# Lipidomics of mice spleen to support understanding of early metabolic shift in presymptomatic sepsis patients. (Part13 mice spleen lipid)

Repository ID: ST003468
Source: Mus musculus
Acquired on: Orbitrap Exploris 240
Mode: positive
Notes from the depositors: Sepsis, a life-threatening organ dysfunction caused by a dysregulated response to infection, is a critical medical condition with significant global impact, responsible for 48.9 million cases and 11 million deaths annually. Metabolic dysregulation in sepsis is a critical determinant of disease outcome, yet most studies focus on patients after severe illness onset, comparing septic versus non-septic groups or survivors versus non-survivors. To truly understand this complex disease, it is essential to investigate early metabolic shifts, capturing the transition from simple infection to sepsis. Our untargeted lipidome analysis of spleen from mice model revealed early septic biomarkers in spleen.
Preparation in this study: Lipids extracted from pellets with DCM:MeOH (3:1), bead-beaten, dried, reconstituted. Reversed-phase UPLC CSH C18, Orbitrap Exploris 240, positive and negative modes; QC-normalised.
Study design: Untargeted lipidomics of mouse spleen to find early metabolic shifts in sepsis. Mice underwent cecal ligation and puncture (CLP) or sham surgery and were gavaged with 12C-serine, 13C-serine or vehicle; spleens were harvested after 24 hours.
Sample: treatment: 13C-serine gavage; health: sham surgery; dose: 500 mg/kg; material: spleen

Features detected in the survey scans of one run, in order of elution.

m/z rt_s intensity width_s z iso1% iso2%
759.229 986 2.6e5 9 - - -
218.699 986 2.5e5 3 - - -
426.343 986 2.2e5 9 - - -
656.401 986 2.1e5 8 - - -
970.878 986 6.2e5 5 1 61 -
969.867 986 4.9e5 5 - - -
951.820 986 3.7e5 3 - - -
973.744 986 3.4e5 3 - - -
344.228 986 2.9e5 11 - - -
739.886 986 2.4e5 7 - - -
954.846 987 5.1e5 4 1 64 -
982.880 988 1.4e6 4 1 56 -
1174.330 988 7.0e5 3 2 210 -
931.774 988 9.0e5 5 1 75 21
947.746 988 5.8e5 3 1 62 -
1010.307 990 2.8e5 3 2 157 -
705.583 990 2.6e5 109 - - -
866.818 992 4.1e5 8 1 58 21
815.710 992 3.3e5 7 1 51 -
857.700 992 2.1e5 5 1 47 -
862.786 992 1.6e6 5 1 59 -
836.770 992 8.4e5 5 1 59 -
867.742 992 7.9e5 5 1 67 21
919.852 992 6.3e5 5 - - -
810.755 992 5.9e5 10 1 58 -
883.716 992 4.3e5 5 1 61 26
841.726 992 4.2e5 5 1 58 -
952.833 993 3.9e5 5 1 59 -
888.802 994 1.7e6 6 1 60 -
1211.841 994 1.1e6 3 2 153 -
893.757 994 8.6e5 6 1 59 18
909.731 994 4.3e5 6 1 68 30
914.817 994 7.0e5 4 1 62 -
1211.340 994 4.3e5 3 - - -
970.880 994 3.4e5 5 1 66 37
919.773 994 3.2e5 5 1 69 -
935.746 994 2.1e5 5 1 72 38
722.528 998 2.7e5 269 - - -
570.458 999 2.5e5 273 - - -
1248.351 1000 3.8e5 3 2 206 -
817.607 1000 3.0e5 6 - - -
681.484 1000 2.7e5 29 - - -
892.542 1000 2.7e5 16 - - -
710.395 1000 2.6e5 8 - - -
871.715 1000 2.0e6 5 1 60 27
866.818 1000 4.3e5 5 1 83 -
758.668 1000 3.2e5 5 - - -
440.358 1000 3.1e5 36 - - -
806.592 1000 3.0e5 4 - - -
577.518 1000 2.9e5 3 - - -
940.717 1000 2.9e5 5 - - -
939.715 1000 2.8e5 5 - - -
274.274 1000 2.4e5 108 - - -
556.442 1000 2.4e5 273 - - -
975.759 1000 2.3e5 5 1 55 -
533.280 1000 2.2e5 21 - - -
882.703 1000 2.1e5 3 - - -
716.521 1000 2.1e5 5 - - -
824.770 1001 2.5e6 5 1 59 19
880.830 1001 1.6e6 5 1 46 14
203.086 1001 6.3e5 3 - - -
452.395 1001 3.5e5 9 - - -
759.565 1001 2.7e5 5 2 99 -
790.586 1001 2.5e5 5 - - -
845.701 1001 2.4e5 7 1 54 -
781.582 1001 2.3e5 5 - - -
741.545 1001 2.1e5 5 - - -
956.862 1002 6.1e5 4 1 62 -
917.828 1002 4.4e5 5 - - -
801.588 1002 2.9e5 5 - - -
753.061 1002 2.9e5 6 - - -
528.411 1002 2.5e5 20 - - -
966.734 1002 2.3e5 5 1 67 -
716.437 1002 2.3e5 37 - - -
662.498 1002 2.2e5 5 - - -
636.479 1002 2.1e5 5 - - -
778.915 1002 2.1e5 6 - - -
984.895 1002 1.8e6 4 1 71 -
933.790 1002 9.8e5 5 1 71 21
970.880 1002 6.6e5 5 1 77 -
829.725 1002 5.2e5 7 1 64 -
992.745 1002 3.1e5 7 1 39 -
723.535 1002 3.0e5 10 - - -
614.484 1002 2.7e5 273 - - -
743.546 1002 2.6e5 5 - - -
943.844 1002 2.6e5 7 - - -
739.547 1002 2.5e5 6 - - -
949.757 1003 6.7e5 5 1 71 -
1085.326 1003 5.6e5 3 2 90 -
1285.860 1005 5.7e5 3 2 179 -
1285.360 1005 2.3e5 3 - - -
921.789 1009 2.3e5 5 1 60 -
947.883 1010 3.9e5 5 - - -
895.772 1010 3.7e5 5 1 66 -
864.800 1010 3.6e5 8 1 61 -
890.817 1010 8.7e5 5 1 58 -
916.831 1010 5.9e5 5 1 62 -
838.786 1010 4.9e5 7 1 56 16
972.895 1010 3.3e5 5 1 73 -
895.853 1010 2.8e5 7 1 29 -
1332.317 1012 9.9e5 3 - - -
680.633 1012 7.7e5 4 1 53 14
1354.252 1012 6.5e5 5 1 101 66
1026.996 1012 4.8e5 3 1 80 31
1316.295 1012 4.6e5 3 1 100 53
696.608 1012 3.2e5 5 1 51 -
1337.261 1012 3.9e5 5 - - -
757.693 1012 2.8e5 12 - - -
774.691 1012 2.6e5 210 - - -
548.504 1013 2.9e5 10 1 33 -
930.849 1016 1.3e6 5 1 64 -
986.911 1016 7.1e5 5 1 75 35
935.804 1016 5.9e5 5 1 64 25
951.778 1016 3.4e5 5 1 60 36
960.895 1017 2.4e6 5 1 69 25
909.788 1017 2.1e6 4 1 64 21
878.817 1017 1.9e6 4 1 59 26
934.879 1017 1.3e6 4 1 55 22
925.762 1017 1.1e6 4 1 59 28
883.772 1017 9.3e5 4 1 61 23
946.880 1017 8.4e5 4 1 63 26
932.861 1017 8.2e5 5 1 52 -
899.746 1017 4.8e5 4 1 56 21
920.865 1017 3.8e5 4 1 59 -
852.801 1018 9.3e5 5 1 55 16
908.864 1018 6.9e5 5 1 54 18
857.757 1018 4.5e5 5 1 59 24
1396.887 1020 2.2e5 3 2 189 -
880.833 1033 6.0e5 4 1 61 23
936.895 1033 4.1e5 5 1 63 23
885.789 1033 3.1e5 4 1 58 -
906.847 1033 2.1e5 5 1 54 -
908.864 1047 3.9e5 5 1 59 23
964.927 1047 2.5e5 5 1 79 27
1263.188 1081 2.9e5 4 1 96 51
473.377 1093 2.3e5 189 - - -
371.240 1153 4.1e5 255 - - -
228.105 1185 8.0e5 185 - - -
721.579 1232 3.8e5 259 - - -
216.923 1241 3.4e5 202 - - -
217.105 1259 3.1e5 121 1 13 -
360.363 1260 1.5e6 193 1 32 3
488.301 1260 4.7e5 3 - - -
304.300 1260 4.6e5 6 1 22 -
810.603 1260 2.3e5 3 1 54 -
295.957 1260 6.1e5 7 1 7 -
226.951 1261 1.4e6 9 1 4 -
272.944 1261 5.0e5 7 1 14 13
362.926 1261 4.4e5 7 - - -
430.914 1262 6.9e5 6 1 5 -
395.411 1262 3.8e5 3 1 27 -
566.889 1262 3.4e5 5 - - -
498.901 1262 3.2e5 7 - - -
242.925 1262 2.9e5 6 - - -
408.919 1262 2.8e5 7 1 23 19
634.876 1262 2.6e5 6 - - -
702.864 1262 2.3e5 5 - - -
304.895 1262 2.1e5 12 - - -
288.922 1262 8.0e5 13 1 4 -
424.897 1262 3.2e5 7 - - -
492.884 1262 2.4e5 7 - - -
488.301 1264 4.8e5 3 - - -
415.212 1264 2.7e5 3 1 32 -
379.014 1272 3.5e5 3 - - -
415.212 1274 2.9e5 3 - - -
488.301 1274 2.9e5 3 - - -
379.014 1286 7.7e5 4 - - -
736.543 1286 6.2e5 5 - - -
415.212 1286 4.0e5 3 - - -
488.301 1286 3.5e5 3 - - -
663.454 1286 2.5e5 3 - - -
415.212 1302 4.3e5 3 1 27 -
488.301 1302 3.4e5 3 - - -
736.543 1302 2.7e5 3 - - -
736.543 1314 2.7e5 5 - - -
